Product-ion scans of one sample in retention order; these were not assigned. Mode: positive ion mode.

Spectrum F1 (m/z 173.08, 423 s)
173.0784 | 100
149.9407 | 24
150.0136 | 21
131.9295 | 17
122.0193 | 4
155.0695 | 3
132.0034 | 2

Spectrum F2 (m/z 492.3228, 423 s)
363.1714 | 100
307.1089 | 38
419.2340 | 11
251.0463 | 10

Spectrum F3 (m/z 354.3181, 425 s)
131.0886 | 100
117.0732 | 92
313.2916 | 27
135.0835 | 21
147.0835 | 21
145.1039 | 15
107.0525 | 15
331.3022 | 13
149.0992 | 12
121.0681 | 11
295.2809 | 10
163.1145 | 8
113.0783 | 8
111.1169 | 8

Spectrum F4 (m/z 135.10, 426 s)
107.0858 | 100
107.0495 | 35

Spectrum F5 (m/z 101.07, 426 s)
101.0714 | 100
101.0793 | 74
101.0604 | 44

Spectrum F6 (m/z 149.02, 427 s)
149.0232 | 100
121.0286 | 17
105.0337 | 4
131.0493 | 3
121.1010 | 1
111.0447 | 1
107.0856 | 1

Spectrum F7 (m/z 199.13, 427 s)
199.1303 | 100
111.1170 | 79
100.0761 | 34

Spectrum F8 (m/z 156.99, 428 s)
115.9643 | 100
133.9745 | 19
139.1114 | 8
111.0805 | 6

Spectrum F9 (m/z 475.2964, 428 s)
363.1716 | 100
307.1089 | 96
251.0464 | 53
171.0138 | 7

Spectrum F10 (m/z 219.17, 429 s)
219.1740 | 100
141.0004 | 17
123.0241 | 11
203.1430 | 8
177.0904 | 4
177.1263 | 4
191.0598 | 2
119.0855 | 1
124.8438 | 1

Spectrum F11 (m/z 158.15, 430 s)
158.1537 | 100
102.0917 | 22
106.9923 | 4
125.0028 | 3

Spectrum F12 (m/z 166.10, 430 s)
124.0870 | 100
166.0974 | 52
138.0803 | 16
115.9640 | 14
142.9672 | 13
125.0708 | 10

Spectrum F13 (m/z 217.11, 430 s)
173.0807 | 100
155.0700 | 76
111.0441 | 44
129.0701 | 39
129.0548 | 10
101.0597 | 6
199.0968 | 6
161.1934 | 5
160.2010 | 4

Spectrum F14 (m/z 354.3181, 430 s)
117.0732 | 100
131.0886 | 95
313.2915 | 27
147.0834 | 23
135.0835 | 21
145.1041 | 17
331.3019 | 15
107.0525 | 14
121.0681 | 13
149.0990 | 12
295.2809 | 9
111.1171 | 7
163.1149 | 7
113.0783 | 6

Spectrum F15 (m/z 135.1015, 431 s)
107.0860 | 100
107.0495 | 45
128.1156 | 11

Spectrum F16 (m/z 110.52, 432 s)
102.9563 | 100
106.0154 | 31

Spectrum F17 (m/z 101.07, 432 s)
101.0712 | 100
101.0792 | 57
101.0602 | 33

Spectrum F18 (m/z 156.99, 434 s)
115.9642 | 100
133.9747 | 20
139.1117 | 7
139.0751 | 5

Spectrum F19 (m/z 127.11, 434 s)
109.1014 | 100
127.1120 | 23
109.0655 | 22

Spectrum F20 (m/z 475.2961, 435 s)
307.1091 | 100
363.1713 | 94
251.0464 | 40
171.0138 | 20

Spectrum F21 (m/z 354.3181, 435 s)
131.0886 | 100
117.0732 | 84
313.2916 | 27
147.0836 | 24
135.0835 | 20
145.1042 | 15
331.3021 | 14
149.0990 | 12
107.0524 | 11
121.0682 | 11
295.2811 | 10
111.1171 | 9
163.1145 | 9
113.0781 | 6

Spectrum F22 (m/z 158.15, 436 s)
158.1538 | 100
102.0918 | 23
115.9641 | 3
125.0025 | 2
106.9920 | 2
145.9371 | 2

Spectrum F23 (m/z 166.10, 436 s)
124.0870 | 100
166.0972 | 53
138.0807 | 23
142.9669 | 18
125.0710 | 10
115.9640 | 8

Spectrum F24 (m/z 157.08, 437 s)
157.0836 | 100
115.9643 | 64
133.9748 | 12
139.1117 | 3

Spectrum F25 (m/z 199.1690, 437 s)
111.1170 | 100
100.0760 | 38
158.1541 | 19
139.0749 | 6
163.1474 | 6
181.1592 | 5
121.1010 | 4
107.0856 | 4

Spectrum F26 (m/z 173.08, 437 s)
173.0784 | 100
131.9299 | 24
149.9404 | 22
150.0141 | 5
145.0891 | 2

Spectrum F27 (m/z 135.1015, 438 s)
107.0859 | 100

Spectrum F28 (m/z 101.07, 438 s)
101.0714 | 100
101.0794 | 70
101.0603 | 33
101.1154 | 4

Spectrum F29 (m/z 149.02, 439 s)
149.0232 | 100
121.0285 | 14
131.0491 | 4
105.0338 | 4
121.1016 | 1
111.0448 | 1
131.0852 | 1
103.0542 | 1
107.0857 | 1

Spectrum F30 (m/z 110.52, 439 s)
102.9565 | 100
106.0149 | 94
100.8590 | 64

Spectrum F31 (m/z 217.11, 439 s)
155.0701 | 100
173.0805 | 93
111.0445 | 61
129.0698 | 33
199.0960 | 8
101.0600 | 7
123.0242 | 6
129.0545 | 5
109.9630 | 5
131.1422 | 5
121.1121 | 4
215.0833 | 4
126.8794 | 4

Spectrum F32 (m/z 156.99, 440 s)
115.9642 | 100
133.9747 | 19
139.1115 | 4

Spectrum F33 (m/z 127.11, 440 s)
109.1014 | 100
127.1119 | 25
109.0651 | 25
116.9718 | 5

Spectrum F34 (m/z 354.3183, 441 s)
131.0886 | 100
117.0732 | 87
313.2917 | 24
147.0835 | 22
135.0835 | 18
145.1042 | 16
107.0526 | 14
331.3019 | 13
149.0993 | 12
121.0680 | 11
295.2815 | 8
163.1147 | 6
113.0783 | 6
111.1171 | 6

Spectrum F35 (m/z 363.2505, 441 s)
149.0232 | 100
251.1250 | 48
363.2493 | 36
139.0000 | 22

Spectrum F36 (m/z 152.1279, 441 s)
115.9643 | 100
100.0143 | 42
133.9746 | 38
138.9800 | 23
116.9718 | 15
111.0205 | 6
138.8338 | 4

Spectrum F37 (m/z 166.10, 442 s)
124.0870 | 100
166.0973 | 51
142.9668 | 15
138.0807 | 15
115.9643 | 9
125.0709 | 8

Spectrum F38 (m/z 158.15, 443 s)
158.1538 | 100
102.0916 | 24
115.9642 | 4
106.9921 | 3
125.0025 | 2
116.9677 | 2
126.0442 | 2
117.1040 | 2

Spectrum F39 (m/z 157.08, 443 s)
157.0835 | 100
115.9643 | 71
133.9748 | 10
139.1112 | 3

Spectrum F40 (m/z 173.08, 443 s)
173.0782 | 100
149.9403 | 23
131.9297 | 18
150.0139 | 9
122.0190 | 3
132.0034 | 2
141.9330 | 2

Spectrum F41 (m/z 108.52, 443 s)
108.0811 | 100
108.0441 | 3

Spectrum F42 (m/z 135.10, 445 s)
107.0857 | 100
107.0494 | 55

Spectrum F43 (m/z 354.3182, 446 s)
131.0886 | 100
117.0732 | 91
313.2915 | 28
147.0834 | 24
135.0835 | 22
331.3021 | 15
145.1042 | 15
107.0525 | 14
149.0990 | 13
121.0681 | 13
295.2804 | 9
113.0783 | 8
163.1144 | 7
111.1169 | 6

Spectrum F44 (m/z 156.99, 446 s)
115.9642 | 100
133.9745 | 17
139.1116 | 4

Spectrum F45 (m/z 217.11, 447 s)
155.0699 | 100
173.0805 | 97
111.0443 | 48
129.0700 | 30
199.0961 | 9
129.0548 | 9
101.0599 | 8
123.0238 | 6
143.0854 | 4

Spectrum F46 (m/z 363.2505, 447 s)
149.0232 | 100
251.1252 | 30
363.2496 | 27
139.0000 | 20

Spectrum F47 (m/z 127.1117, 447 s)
109.1014 | 100
109.0649 | 24
127.1117 | 22
116.9720 | 8

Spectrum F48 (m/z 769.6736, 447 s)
229.0013 | 100
214.9857 | 46
213.0065 | 29
247.0117 | 20
232.9968 | 20
197.0113 | 19
769.6702 | 17
230.9807 | 6
248.9901 | 6
198.9910 | 6
267.0886 | 5
717.5125 | 4

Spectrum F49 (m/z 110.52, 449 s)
106.0152 | 100
102.9565 | 52

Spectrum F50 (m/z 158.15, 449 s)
158.1538 | 100
102.0916 | 21
115.9642 | 2

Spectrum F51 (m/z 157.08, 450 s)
157.0835 | 100
115.9642 | 89
133.9748 | 17

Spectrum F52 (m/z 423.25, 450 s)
189.0055 | 100
173.0105 | 57
174.9896 | 56
177.0052 | 52
359.2086 | 49
203.0210 | 37
187.0257 | 36
158.9951 | 36
377.2197 | 32
341.1985 | 29
181.0520 | 28
191.0214 | 28
185.0106 | 24
145.0159 | 23

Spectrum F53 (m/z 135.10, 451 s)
107.0858 | 100
107.0496 | 40

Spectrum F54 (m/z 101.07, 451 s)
101.0714 | 100
101.0794 | 50
101.0604 | 32
101.0106 | 3

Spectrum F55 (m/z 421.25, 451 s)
357.2081 | 100
375.2184 | 39
337.1813 | 24
355.1921 | 20
339.1972 | 15
184.0732 | 12
271.2055 | 5
155.0101 | 5
335.1657 | 5

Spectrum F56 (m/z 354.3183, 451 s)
131.0887 | 100
117.0732 | 86
313.2916 | 26
147.0835 | 23
135.0835 | 18
107.0525 | 16
331.3017 | 14
145.1042 | 13
121.0681 | 12
149.0990 | 11
113.0782 | 9
163.1148 | 8
295.2812 | 8
111.1171 | 6

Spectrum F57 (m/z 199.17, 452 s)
111.1171 | 100
100.0760 | 65
158.1538 | 30
115.9640 | 7
104.9829 | 6
181.1588 | 6

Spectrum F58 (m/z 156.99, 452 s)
115.9643 | 100
133.9746 | 17

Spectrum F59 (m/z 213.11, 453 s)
213.1100 | 100
145.0426 | 8
109.1018 | 7
195.1316 | 6
135.1170 | 5
111.9365 | 5

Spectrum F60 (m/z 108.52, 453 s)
108.0810 | 100
108.0450 | 4

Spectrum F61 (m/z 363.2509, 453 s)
149.0231 | 100
251.1250 | 28
363.2489 | 24
138.9999 | 17
158.9641 | 5

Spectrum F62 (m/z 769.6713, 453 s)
229.0011 | 100
214.9857 | 38
213.0068 | 31
197.0112 | 19
247.0121 | 19
232.9958 | 16
769.6691 | 14
198.9911 | 11
230.9803 | 9
248.9915 | 9
267.0901 | 4

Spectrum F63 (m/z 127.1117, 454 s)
109.1015 | 100
109.0650 | 23
127.1117 | 21
116.9719 | 5

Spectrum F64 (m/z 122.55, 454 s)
122.0967 | 100
122.0601 | 24
122.0719 | 11
123.0442 | 9
121.9664 | 5

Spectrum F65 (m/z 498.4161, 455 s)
171.0139 | 100
155.0188 | 18
153.0029 | 17
239.1136 | 16
223.1178 | 4

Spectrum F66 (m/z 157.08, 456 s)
157.0835 | 100
115.9643 | 77
133.9747 | 13
139.1117 | 4

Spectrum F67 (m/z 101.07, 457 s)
101.0713 | 100
101.0793 | 45
101.0607 | 25
101.1078 | 3

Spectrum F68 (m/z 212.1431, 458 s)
212.1436 | 100
120.0810 | 23
181.1010 | 20

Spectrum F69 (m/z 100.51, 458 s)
100.0761 | 100
100.1125 | 3
100.9574 | 1

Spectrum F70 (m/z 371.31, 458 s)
129.0547 | 100
111.0443 | 79
101.0601 | 54
147.0650 | 39
285.0091 | 9

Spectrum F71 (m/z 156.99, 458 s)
115.9643 | 100
133.9747 | 18

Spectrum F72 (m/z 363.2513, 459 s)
149.0233 | 100
363.2496 | 18
251.1251 | 16
139.0003 | 16

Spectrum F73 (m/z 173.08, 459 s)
173.0784 | 100
149.9401 | 17
131.9297 | 12
150.0141 | 2
138.1378 | 2

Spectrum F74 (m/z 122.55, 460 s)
107.0736 | 100

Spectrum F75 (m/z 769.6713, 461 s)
229.0014 | 100
214.9859 | 35
213.0062 | 25
247.0110 | 21
197.0115 | 21
232.9959 | 19
230.9798 | 14
769.6738 | 13
248.9909 | 11
198.9908 | 9
267.0898 | 7
435.2787 | 4
283.0834 | 4

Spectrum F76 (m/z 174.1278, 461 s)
174.1275 | 100
146.0963 | 38
132.0807 | 11
118.0649 | 3
134.0968 | 2
159.1036 | 2

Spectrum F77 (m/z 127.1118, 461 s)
109.1013 | 100
127.1118 | 28
109.0651 | 24
116.9722 | 19

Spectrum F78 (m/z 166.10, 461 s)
124.0870 | 100
166.0974 | 48
142.9667 | 17
115.9642 | 12
138.0808 | 10
125.0711 | 9

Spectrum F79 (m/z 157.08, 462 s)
157.0835 | 100
115.9643 | 99
133.9750 | 15

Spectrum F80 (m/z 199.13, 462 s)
199.1304 | 100
111.1170 | 46
100.0764 | 25
158.1542 | 13
121.1024 | 4

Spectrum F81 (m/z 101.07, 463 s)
101.0714 | 100
101.0794 | 45
101.0609 | 21
101.1157 | 3
101.1072 | 2

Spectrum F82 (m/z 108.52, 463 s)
108.0811 | 100
108.0445 | 5

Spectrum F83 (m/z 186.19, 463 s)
123.1175 | 100
130.1231 | 68
121.9663 | 64
138.0808 | 53
117.9802 | 51
114.9567 | 46
116.1076 | 46
118.9832 | 39
169.9633 | 38

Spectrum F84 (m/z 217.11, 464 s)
173.0806 | 100
155.0699 | 99
111.0442 | 59
129.0699 | 33
129.0547 | 17
101.0601 | 7
161.0961 | 5

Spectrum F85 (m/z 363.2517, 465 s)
149.0232 | 100
251.1255 | 15
363.2515 | 12
139.0000 | 12

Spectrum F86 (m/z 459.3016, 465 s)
347.1766 | 100
291.1140 | 83
235.0516 | 29

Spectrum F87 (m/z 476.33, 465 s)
347.1767 | 100
291.1140 | 28
403.2392 | 14
235.0513 | 6

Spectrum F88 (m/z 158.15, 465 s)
158.1539 | 100
102.0917 | 24
115.9645 | 2
106.9916 | 1
116.9675 | 1

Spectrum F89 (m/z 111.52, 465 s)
100.9570 | 100
102.9565 | 79
104.9521 | 67
100.0144 | 23

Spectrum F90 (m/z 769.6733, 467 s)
229.0012 | 100
214.9856 | 40
213.0064 | 27
247.0116 | 24
197.0117 | 20
769.6700 | 16
232.9961 | 16
198.9903 | 12
267.0899 | 8
248.9914 | 8
230.9803 | 7

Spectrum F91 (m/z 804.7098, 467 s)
229.0012 | 100
769.6716 | 90
213.0065 | 34
214.9859 | 29
184.0735 | 26
247.0121 | 19
197.0117 | 18
232.9959 | 16
435.2768 | 12
267.0899 | 6
281.1053 | 6
198.9912 | 4

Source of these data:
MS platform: qExactive
Sample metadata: method: C18 reversed phase, positive mode, QExactive, data-dependent MS/MS; run type: blank
Project: Fermentation Festival Samples GNPS
